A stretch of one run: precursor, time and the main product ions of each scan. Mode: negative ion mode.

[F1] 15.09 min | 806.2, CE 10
255.2 34
283.3 15
407.1 6
480.2 6
507.2 5
508.2 46
508.7 8
746.4 100

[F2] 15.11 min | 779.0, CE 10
255.3 100
256.3 29
256.7 10
331.2 6
367.2 5
399.0 5
466.9 8
474.9 8
480.2 19
481.2 30
494.9 9
507.0 5
510.9 8
514.9 8
534.9 5
535.1 9
554.9 12
575.0 7
614.8 8
618.9 7
638.9 5
698.9 8
718.4 21
718.9 12
719.4 45
738.9 10
758.9 7
778.9 16

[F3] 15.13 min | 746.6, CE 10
255.3 100
256.5 18
283.2 37
299.1 6
353.1 16
367.1 9
375.0 9
379.1 9
385.0 13
393.0 16
411.9 6
425.0 13
426.9 12
438.9 12
462.9 18
495.1 9
499.0 7
502.9 17
508.3 36
509.0 10
522.9 9
542.8 24
641.0 11
646.9 8
686.9 15
726.9 18
746.4 60
746.9 40

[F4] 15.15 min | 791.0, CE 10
255.2 46
323.0 5
339.0 5
377.2 5
396.9 6
403.2 30
404.2 6
438.9 6
474.3 21
475.2 7
476.0 5
492.2 100
493.3 25
507.0 8
542.8 5
565.0 6
566.9 6
610.9 6
625.0 5
730.5 46
730.9 6
731.4 36
771.0 12
790.9 14

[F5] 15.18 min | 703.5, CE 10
255.2 58
256.3 28
307.1 18
319.0 24
323.1 22
324.1 18
362.3 100
365.0 20
375.1 21
379.0 25
409.9 29
458.9 19
465.3 22
479.9 22
496.9 40
499.0 34
512.7 23
518.9 18
563.9 23
603.9 20
623.0 20
623.9 19
642.9 37
643.9 19
682.9 25
683.9 42
703.2 18
703.9 90

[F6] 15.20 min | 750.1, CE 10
227.2 28
255.2 28
303.3 48
324.0 21
331.3 59
334.0 19
433.9 29
435.9 24
436.3 22
464.2 71
465.0 24
477.9 18
482.0 23
504.0 16
507.9 22
522.0 17
525.9 17
586.1 26
606.0 17
630.0 16
649.8 18
670.0 31
690.0 45
690.4 74
709.9 43
729.9 60
749.9 100
750.4 18

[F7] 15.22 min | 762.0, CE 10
255.3 16
316.0 12
379.9 11
387.3 40
404.0 10
405.2 73
420.0 10
433.9 11
464.3 28
492.0 11
498.0 13
509.9 10
517.9 12
537.9 16
578.0 11
621.9 16
641.9 16
661.9 27
673.9 11
681.9 24
701.9 18
702.4 24
715.5 100
716.5 58
721.9 20
741.9 22
761.9 65
762.3 13

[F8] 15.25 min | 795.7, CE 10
332.2 3
369.9 2
376.0 3
385.9 3
406.9 2
424.9 2
439.9 2
441.9 3
449.1 4
449.9 3
463.5 2
465.9 5
467.1 3
470.0 2
480.1 2
511.2 3
530.9 3
549.8 4
571.9 3
649.9 4
669.9 3
709.9 3
725.9 2
735.9 6
745.4 4
755.9 4
775.9 6
795.5 100

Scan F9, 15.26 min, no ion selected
322.0 6
338.9 5
439.0 4
690.8 7
702.1 13
718.4 25
730.7 22
745.9 48
764.8 9
778.9 83
790.9 31
806.1 100
832.7 5

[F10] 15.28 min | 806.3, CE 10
255.2 52
255.8 5
283.2 15
480.2 6
508.2 22
746.5 100

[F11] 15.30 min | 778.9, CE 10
255.2 100
255.7 6
256.3 5
376.9 5
389.0 7
395.0 7
440.9 6
479.0 5
480.2 31
481.4 13
514.9 8
517.0 5
522.9 4
551.0 6
575.0 10
592.9 8
618.9 5
718.4 63
719.4 21
778.8 9

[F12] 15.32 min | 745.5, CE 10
255.2 78
281.2 68
282.2 74
283.3 35
310.2 9
327.2 17
345.0 14
367.0 11
372.0 9
385.0 10
389.0 14
405.0 10
422.0 14
423.0 31
440.9 26
457.0 14
462.9 10
479.1 16
480.1 9
481.2 90
507.0 9
507.2 23
625.0 18
685.1 18
685.2 18
699.4 26
745.5 100
745.8 48

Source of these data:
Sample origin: Mus musculus
Instrument: ABI Sciex 5500 QTrap
Study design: Lipidomics of mouse embryonic lenses at E18.5 comparing Gpx4 knockout with wild type to test how GPX4 loss affects phospholipids and oxidized phospholipids. Four pooled lens samples per genotype were each acquired with three scan types.
Material: embryonic eye lens
Genotype: Gpx4 knockout
Method: precursor scan 255, negative mode, C18
Time: embryonic day 18.5
Sample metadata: sample source: Eye lens tissue
Project: Deficiency in glutathione peroxidase 4 (GPX4) results in abnormal lens development and newborn cataract
Accession: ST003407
